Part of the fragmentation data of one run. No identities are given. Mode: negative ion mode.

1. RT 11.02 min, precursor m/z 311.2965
232.9252 [166]
311.2945 [999]

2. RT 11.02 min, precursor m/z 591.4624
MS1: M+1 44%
116.9285 [999]
117.9282 [87]
161.0986 [148]
533.3494 [771]
534.3539 [96]

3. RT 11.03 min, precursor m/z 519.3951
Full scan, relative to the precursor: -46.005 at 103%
310.7440 [44]
473.3381 [47]
473.3849 [999]
474.3871 [270]
475.3579 [41]
475.3907 [113]

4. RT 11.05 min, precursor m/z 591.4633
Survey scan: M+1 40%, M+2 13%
115.0391 [70]
116.9288 [999]
117.9288 [139]
126.9056 [166]
161.1005 [260]
533.3511 [654]
534.3555 [121]

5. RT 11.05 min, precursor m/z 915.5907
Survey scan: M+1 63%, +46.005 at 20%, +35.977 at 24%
116.9275 [42]
126.9049 [79]
277.1784 [26]
478.3679 [28]
607.3998 [32]
859.5178 [23]
913.5116 [21]
913.5850 [51]
915.5995 [999]

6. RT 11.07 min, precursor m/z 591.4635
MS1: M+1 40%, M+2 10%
116.9285 [999]
117.9302 [105]
126.9054 [84]
161.1012 [58]
533.3517 [471]
534.3587 [85]

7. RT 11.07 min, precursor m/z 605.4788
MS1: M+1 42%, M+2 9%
100.9319 [409]
126.9055 [999]
221.1563 [636]

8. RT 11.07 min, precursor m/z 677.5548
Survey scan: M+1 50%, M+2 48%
126.9066 [942]
617.4907 [999]

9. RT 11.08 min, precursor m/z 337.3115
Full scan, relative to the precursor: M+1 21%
336.3273 [162]
337.3110 [999]

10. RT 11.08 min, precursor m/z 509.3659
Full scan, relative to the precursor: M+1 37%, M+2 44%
363.1779 [999]
364.1982 [918]
425.1448 [999]

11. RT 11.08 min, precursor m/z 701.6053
312.2924 [24]
641.5743 [999]
642.5763 [459]
643.5746 [125]

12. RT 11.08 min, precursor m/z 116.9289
100.9263 [382]
116.9288 [999]

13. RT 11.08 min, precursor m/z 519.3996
473.3859 [999]
474.3883 [260]
475.3860 [75]

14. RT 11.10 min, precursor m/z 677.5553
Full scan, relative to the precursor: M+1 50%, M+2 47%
116.9292 [569]
126.9026 [999]
129.0575 [634]
677.5493 [505]

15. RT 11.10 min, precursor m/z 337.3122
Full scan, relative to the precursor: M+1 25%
165.0662 [127]
337.3121 [999]

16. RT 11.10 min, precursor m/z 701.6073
641.5740 [999]
642.5765 [532]
643.5771 [133]

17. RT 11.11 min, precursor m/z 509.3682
116.9284 [999]
363.1848 [845]
434.2616 [942]

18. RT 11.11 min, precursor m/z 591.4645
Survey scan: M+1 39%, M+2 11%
112.9867 [69]
116.9281 [999]
117.9282 [110]
126.9052 [79]
161.1020 [157]
221.1573 [164]
533.3529 [633]
534.3556 [76]

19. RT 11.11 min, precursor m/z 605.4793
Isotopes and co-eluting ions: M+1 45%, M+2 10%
126.9037 [999]
130.9444 [523]
221.1561 [771]

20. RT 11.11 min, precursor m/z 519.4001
423.4219 [47]
473.3626 [124]
473.3852 [999]
474.3891 [310]
475.3830 [63]

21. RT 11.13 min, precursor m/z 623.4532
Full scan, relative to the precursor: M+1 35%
113.0243 [429]
129.1286 [410]
135.0442 [346]
171.1370 [493]
211.1695 [589]
237.1497 [423]
255.1608 [813]
265.1812 [852]
266.1855 [256]
319.1911 [525]
363.1815 [999]
367.2867 [519]
449.3295 [544]
493.3201 [359]
533.3513 [435]
623.4580 [864]

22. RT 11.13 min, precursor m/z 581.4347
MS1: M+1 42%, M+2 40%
126.9040 [999]

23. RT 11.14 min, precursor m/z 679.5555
126.9053 [999]
578.4559 [413]
677.4478 [793]

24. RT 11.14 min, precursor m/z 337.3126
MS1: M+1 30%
337.3136 [999]

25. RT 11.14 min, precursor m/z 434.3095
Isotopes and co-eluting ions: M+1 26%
116.9293 [999]

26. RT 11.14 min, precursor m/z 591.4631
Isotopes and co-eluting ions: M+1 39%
116.9283 [999]
124.0538 [48]
161.1008 [226]
533.3521 [452]

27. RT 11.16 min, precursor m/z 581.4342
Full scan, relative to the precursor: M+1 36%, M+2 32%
533.3533 [999]

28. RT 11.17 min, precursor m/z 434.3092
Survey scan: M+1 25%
126.9067 [999]

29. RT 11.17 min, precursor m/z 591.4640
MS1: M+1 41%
114.9343 [70]
116.9281 [999]
117.9297 [99]
161.1009 [200]
221.1555 [232]
533.3542 [577]
534.3561 [100]

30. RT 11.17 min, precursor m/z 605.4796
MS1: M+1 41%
126.9052 [248]
130.9435 [90]
221.1548 [999]
222.1620 [141]

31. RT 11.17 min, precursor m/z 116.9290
100.2253 [11]
100.5774 [14]
100.9260 [361]
116.9284 [999]

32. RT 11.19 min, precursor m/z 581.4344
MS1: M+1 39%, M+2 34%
536.3480 [999]

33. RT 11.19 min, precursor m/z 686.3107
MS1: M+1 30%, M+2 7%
134.8933 [57]
234.0679 [37]
357.2752 [31]
476.2815 [29]
635.0115 [33]
641.5748 [999]
642.5776 [268]

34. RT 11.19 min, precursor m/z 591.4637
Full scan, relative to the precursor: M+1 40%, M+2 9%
116.9289 [999]
117.9296 [71]
118.9317 [68]
161.1001 [308]
221.1533 [93]
226.1425 [103]
533.3507 [307]
533.4030 [63]
534.3538 [76]

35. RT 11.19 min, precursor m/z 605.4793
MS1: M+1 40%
116.9290 [108]
126.9048 [191]
130.9423 [208]
221.1550 [999]
222.1573 [163]
365.3452 [120]

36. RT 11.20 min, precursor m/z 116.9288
100.9260 [390]
116.9287 [999]

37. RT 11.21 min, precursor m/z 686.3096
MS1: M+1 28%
116.9246 [44]
312.2917 [138]
366.8626 [60]
476.2733 [44]
641.5724 [999]
641.6208 [34]
642.5779 [360]

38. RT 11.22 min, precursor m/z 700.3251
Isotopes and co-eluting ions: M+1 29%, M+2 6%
312.2879 [53]
641.5731 [999]
642.5757 [251]

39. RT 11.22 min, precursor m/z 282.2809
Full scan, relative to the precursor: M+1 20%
281.2515 [999]

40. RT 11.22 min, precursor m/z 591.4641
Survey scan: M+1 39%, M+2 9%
116.9293 [999]
117.9294 [135]
161.0999 [332]
221.1380 [80]
221.1548 [253]
222.1603 [173]
533.3506 [640]

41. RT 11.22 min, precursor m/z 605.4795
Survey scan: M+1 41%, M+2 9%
126.9054 [79]
130.9435 [105]
164.0859 [166]
221.1562 [999]
222.1501 [90]
222.1595 [120]
510.0338 [85]

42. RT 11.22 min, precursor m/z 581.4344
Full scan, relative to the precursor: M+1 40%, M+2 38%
533.3472 [999]
534.3528 [838]

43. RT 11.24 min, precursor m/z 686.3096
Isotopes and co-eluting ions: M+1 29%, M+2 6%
134.8954 [62]
312.2931 [126]
641.5735 [999]
642.5803 [331]
643.5812 [29]

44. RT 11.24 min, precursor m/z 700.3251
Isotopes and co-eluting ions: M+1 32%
312.2917 [93]
313.2950 [24]
641.5740 [999]
642.5747 [328]
643.5640 [22]

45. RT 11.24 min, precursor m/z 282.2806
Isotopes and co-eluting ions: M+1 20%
281.2489 [999]

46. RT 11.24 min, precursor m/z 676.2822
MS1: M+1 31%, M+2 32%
100.9342 [466]
126.9047 [999]
199.0081 [444]
617.4581 [422]

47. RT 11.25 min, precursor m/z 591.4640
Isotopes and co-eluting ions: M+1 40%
116.9283 [999]
117.9299 [201]
118.9270 [112]
161.1001 [408]
221.1530 [529]
533.3502 [733]
534.3558 [154]

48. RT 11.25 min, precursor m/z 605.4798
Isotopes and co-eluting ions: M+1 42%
100.9351 [104]
126.9052 [134]
130.9426 [100]
221.1561 [999]
222.1586 [114]

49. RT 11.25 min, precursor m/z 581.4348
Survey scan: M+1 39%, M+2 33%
520.4860 [721]
534.3471 [999]

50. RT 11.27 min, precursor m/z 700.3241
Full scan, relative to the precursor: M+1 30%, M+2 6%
312.2900 [124]
313.2932 [46]
456.2699 [21]
496.2824 [25]
516.2866 [23]
641.5728 [999]
642.5740 [297]

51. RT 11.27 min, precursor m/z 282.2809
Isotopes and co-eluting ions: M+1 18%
219.0805 [922]
282.2810 [999]

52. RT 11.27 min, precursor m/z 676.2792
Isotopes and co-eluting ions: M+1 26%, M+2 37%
126.9039 [999]
618.4843 [440]

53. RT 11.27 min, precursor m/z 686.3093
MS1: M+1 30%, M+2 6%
312.2894 [141]
641.5712 [999]
642.5752 [318]

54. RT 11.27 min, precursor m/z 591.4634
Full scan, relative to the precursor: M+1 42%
116.9289 [999]
117.9279 [179]
161.1005 [165]
221.1550 [288]
222.1515 [101]
533.3530 [365]
534.3517 [80]

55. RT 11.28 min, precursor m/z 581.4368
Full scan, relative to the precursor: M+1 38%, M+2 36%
533.3588 [999]
534.3600 [619]

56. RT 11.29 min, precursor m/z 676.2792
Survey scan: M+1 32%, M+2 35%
100.9351 [999]
126.9072 [964]
130.9455 [789]
239.1237 [859]
531.3718 [789]
617.4747 [789]

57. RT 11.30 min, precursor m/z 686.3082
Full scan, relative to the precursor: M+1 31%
312.2900 [141]
476.2828 [39]
496.2848 [32]
641.5730 [999]
642.5765 [183]

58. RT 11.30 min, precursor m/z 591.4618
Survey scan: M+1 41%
116.9288 [999]
117.9305 [117]
161.1027 [107]
221.1546 [333]
237.1082 [105]
533.3511 [423]

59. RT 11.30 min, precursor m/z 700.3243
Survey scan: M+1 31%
312.2912 [202]
313.2929 [34]
456.2655 [32]
476.2744 [32]
516.2888 [26]
641.5729 [999]
642.5760 [285]

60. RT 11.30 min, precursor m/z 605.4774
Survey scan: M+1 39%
130.9448 [166]
221.1546 [999]

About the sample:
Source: Asparagopsis taxiformis
MS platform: Bruker timsTOF
Sampling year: 2022
Time: Spring
Material: gametophyte thalli
Project: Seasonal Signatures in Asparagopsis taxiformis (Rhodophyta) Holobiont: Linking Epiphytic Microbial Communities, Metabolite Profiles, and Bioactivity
